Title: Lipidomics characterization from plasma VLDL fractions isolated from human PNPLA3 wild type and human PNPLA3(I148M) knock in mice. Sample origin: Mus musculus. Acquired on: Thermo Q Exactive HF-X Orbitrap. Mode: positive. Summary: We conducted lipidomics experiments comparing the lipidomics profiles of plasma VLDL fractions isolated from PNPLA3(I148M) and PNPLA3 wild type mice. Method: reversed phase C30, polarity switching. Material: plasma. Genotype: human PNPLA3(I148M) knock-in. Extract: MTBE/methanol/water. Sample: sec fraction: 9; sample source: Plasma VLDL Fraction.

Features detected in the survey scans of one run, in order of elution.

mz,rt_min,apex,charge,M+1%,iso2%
281.1723,20.87,1.3e5,-,-,-
986.8902,20.88,3.1e5,-,-,-
661.6620,20.88,2.6e5,-,-,-
717.6146,20.88,2.1e5,-,-,-
725.6885,20.88,1.9e5,-,-,-
215.1756,20.88,1.8e5,-,-,-
360.3240,20.88,1.4e5,-,-,-
265.1658,20.89,2.6e5,-,-,-
390.2981,20.89,2.3e5,-,-,-
726.6117,20.89,2.3e5,-,-,-
739.5733,20.91,3.5e5,1,49,-
551.2411,20.91,2.6e5,-,-,-
309.2279,20.91,2.3e5,-,-,-
248.1243,20.91,2.1e5,-,-,-
224.9524,20.91,1.7e5,-,-,-
209.1650,20.91,1.7e5,-,-,-
673.6979,20.91,1.7e5,-,-,-
438.2279,20.91,1.6e5,-,-,-
730.6598,20.91,1.6e5,-,-,-
297.1673,20.91,1.5e5,-,-,-
271.1765,20.91,1.3e5,-,-,-
279.1577,20.91,1.2e5,-,-,-
770.6903,20.92,2.7e5,-,-,-
808.7397,20.92,1.6e5,-,-,-
251.1254,20.92,1.5e5,-,-,-
278.1602,20.92,1.4e5,-,-,-
327.2023,20.92,1.2e5,-,-,-
231.1202,20.94,2.5e5,-,-,-
287.1467,20.94,2.3e5,-,-,-
791.6899,20.94,1.5e5,-,-,-
311.1447,20.94,1.5e5,-,-,-
469.3936,20.94,1.5e5,-,-,-
245.1364,20.94,1.4e5,-,-,-
313.1985,20.95,1.6e5,-,-,-
414.2698,20.95,1.4e5,-,-,-
974.8180,20.97,1.7e5,-,-,-
735.6383,20.97,1.4e5,-,-,-
341.2296,20.97,1.3e5,-,-,-
283.2245,20.98,2.9e5,-,-,-
801.4946,20.98,1.5e5,-,-,-
293.2088,20.98,1.3e5,-,-,-
887.7906,21.00,1.7e5,-,-,-
860.7707,21.01,3.7e5,1,72,-
850.6753,21.01,2.9e5,-,-,-
762.7122,21.01,2.7e5,1,68,-
406.3112,21.01,2.0e5,-,-,-
263.1868,21.01,1.5e5,-,-,-
209.1651,21.01,1.4e5,-,-,-
577.5685,21.01,1.3e5,-,-,-
420.3320,21.03,1.8e5,-,-,-
320.2559,21.03,1.5e5,-,-,-
740.7023,21.04,1.7e5,-,-,-
392.2882,21.04,1.6e5,-,-,-
743.6784,21.04,1.6e5,-,-,-
262.0504,21.04,1.4e5,-,-,-
455.3776,21.06,2.7e5,-,-,-
761.6715,21.06,2.5e5,-,-,-
437.1937,21.06,2.3e5,-,-,-
787.6872,21.06,2.0e5,-,-,-
765.7208,21.06,1.7e5,-,-,-
730.6595,21.06,1.6e5,-,-,-
430.3645,21.06,1.5e5,-,-,-
268.1022,21.07,2.6e5,-,-,-
406.2933,21.07,1.9e5,-,-,-
929.7582,21.07,1.7e5,-,-,-
549.5367,21.07,1.5e5,-,-,-
483.2726,21.07,1.4e5,-,-,-
406.3293,21.09,3.7e5,-,-,-
266.1729,21.10,3.0e5,-,-,-
926.8087,21.10,2.9e5,-,-,-
903.7429,21.10,2.9e5,-,-,-
323.1455,21.12,1.9e5,-,-,-
232.1123,21.13,3.7e5,-,-,-
752.5217,21.13,3.1e5,-,-,-
373.1833,21.13,2.3e5,-,-,-
295.2493,21.13,2.1e5,-,-,-
615.4884,21.13,1.7e5,-,-,-
723.5207,21.13,1.5e5,-,-,-
617.6349,21.16,3.8e5,-,-,-
319.2845,21.16,3.1e5,-,-,-
345.1887,21.16,3.0e5,-,-,-
244.1408,21.16,2.8e5,-,-,-
266.1476,21.16,2.6e5,-,-,-
432.2385,21.16,2.4e5,-,-,-
225.2038,21.16,2.2e5,-,-,-
231.0935,21.17,3.7e5,-,-,-
415.3034,21.17,3.4e5,-,-,-
208.6846,21.17,2.5e5,-,-,-
246.1204,21.17,2.4e5,-,-,-
261.2425,21.17,2.2e5,-,-,-
313.1620,21.17,2.2e5,-,-,-
452.3586,21.17,2.2e5,-,-,-
218.1082,21.17,1.9e5,-,-,-
925.8638,21.19,3.2e5,-,-,-
968.8847,21.19,3.1e5,-,-,-
785.6888,21.19,3.1e5,-,-,-
591.5653,21.19,2.4e5,-,-,-
207.1493,21.19,2.2e5,-,-,-
668.6172,21.19,2.1e5,-,-,-
268.1399,21.19,1.9e5,-,-,-
210.0986,21.19,1.7e5,-,-,-
325.1618,21.20,2.8e5,-,-,-
689.6930,21.20,2.8e5,-,-,-
265.2024,21.20,2.2e5,-,-,-
258.1562,21.20,2.1e5,-,-,-
647.6275,21.22,3.5e5,-,-,-
224.9508,21.22,3.0e5,-,-,-
261.0659,21.22,3.0e5,-,-,-
584.4741,21.22,2.5e5,-,-,-
227.1868,21.22,2.4e5,-,-,-
269.1607,21.23,2.3e5,-,-,-
209.1649,21.23,2.0e5,-,-,-
222.1349,21.23,1.9e5,-,-,-
218.6918,21.25,3.1e5,-,-,-
332.1491,21.25,2.3e5,-,-,-
796.7397,21.25,2.1e5,-,-,-
295.2493,21.25,2.0e5,-,-,-
337.2344,21.25,2.0e5,-,-,-
797.7425,21.25,2.0e5,-,-,-
311.1829,21.25,1.6e5,-,-,-
218.6984,21.26,2.3e5,-,-,-
301.1623,21.26,2.0e5,-,-,-
477.4786,21.26,2.0e5,-,-,-
571.4618,21.26,1.9e5,-,-,-
725.6880,21.26,1.8e5,-,-,-
791.6906,21.26,1.7e5,-,-,-
284.2948,21.26,1.5e5,-,-,-
408.3326,21.27,2.2e5,-,-,-
205.0749,21.27,2.1e5,-,-,-
896.7200,21.27,2.0e5,-,-,-
744.6754,21.27,1.9e5,-,-,-
549.5372,21.27,1.9e5,-,-,-
740.7029,21.27,1.8e5,-,-,-
286.2376,21.27,1.7e5,-,-,-
240.1454,21.27,1.6e5,-,-,-
919.8079,21.29,3.6e5,1,59,-
281.1597,21.29,1.7e5,-,-,-
229.1049,21.29,1.3e5,-,-,-
257.1360,21.30,1.8e5,-,-,-
297.1672,21.30,1.7e5,-,-,-
1071.0626,21.32,1.6e5,-,-,-
277.2022,21.32,1.5e5,-,-,-
243.0195,21.32,1.5e5,-,-,-
283.1873,21.33,2.1e5,-,-,-
354.2851,21.33,1.6e5,-,-,-
329.1937,21.35,2.2e5,-,-,-
204.1596,21.35,2.1e5,-,-,-
248.1243,21.35,1.9e5,-,-,-
230.1752,21.35,1.7e5,-,-,-
339.1777,21.35,1.5e5,-,-,-
218.1082,21.35,1.5e5,-,-,-
310.1123,21.35,1.3e5,-,-,-
381.3405,21.36,1.8e5,-,-,-
227.0704,21.36,1.7e5,-,-,-
407.3350,21.36,1.7e5,-,-,-
228.1457,21.36,1.3e5,-,-,-
859.7621,21.36,1.3e5,-,-,-
722.6576,21.38,3.2e5,-,-,-
810.7533,21.38,1.6e5,-,-,-
815.7165,21.38,1.4e5,-,-,-
794.7005,21.39,2.1e5,-,-,-
440.3139,21.39,1.7e5,-,-,-
313.1985,21.39,1.6e5,-,-,-
384.3475,21.39,1.6e5,-,-,-
1042.0290,21.39,1.5e5,-,-,-
309.1672,21.39,1.1e5,-,-,-
344.1763,21.42,3.7e5,-,-,-
950.8184,21.42,3.3e5,1,61,-
388.2543,21.42,2.6e5,-,-,-
372.2804,21.42,1.9e5,-,-,-
323.1828,21.42,1.6e5,-,-,-
251.1256,21.42,1.3e5,-,-,-
969.8899,21.42,1.3e5,-,-,-
216.1596,21.44,1.6e5,-,-,-
257.1363,21.44,1.5e5,-,-,-
255.1451,21.44,1.5e5,-,-,-
360.3240,21.44,1.5e5,-,-,-
294.2280,21.44,1.3e5,-,-,-
475.3939,21.45,1.9e5,-,-,-
518.2602,21.45,1.6e5,-,-,-
830.7104,21.45,1.4e5,-,-,-
249.1708,21.47,2.0e5,-,-,-
210.1602,21.47,1.7e5,-,-,-
453.3256,21.47,1.5e5,-,-,-
725.6888,21.48,2.4e5,-,-,-
469.3935,21.48,2.3e5,-,-,-
799.6507,21.48,2.3e5,-,-,-
667.6631,21.48,2.2e5,-,-,-
267.1569,21.48,1.9e5,-,-,-
357.1521,21.48,1.5e5,-,-,-
924.8035,21.50,2.4e5,-,-,-
751.6333,21.50,2.2e5,-,-,-
810.7544,21.50,2.0e5,-,-,-
414.2699,21.50,1.7e5,-,-,-
466.3765,21.51,1.9e5,-,-,-
425.2876,21.51,1.8e5,-,-,-
587.5885,21.51,1.7e5,-,-,-
261.2425,21.51,1.6e5,-,-,-
248.1122,21.51,1.4e5,-,-,-
281.2337,21.51,1.4e5,-,-,-
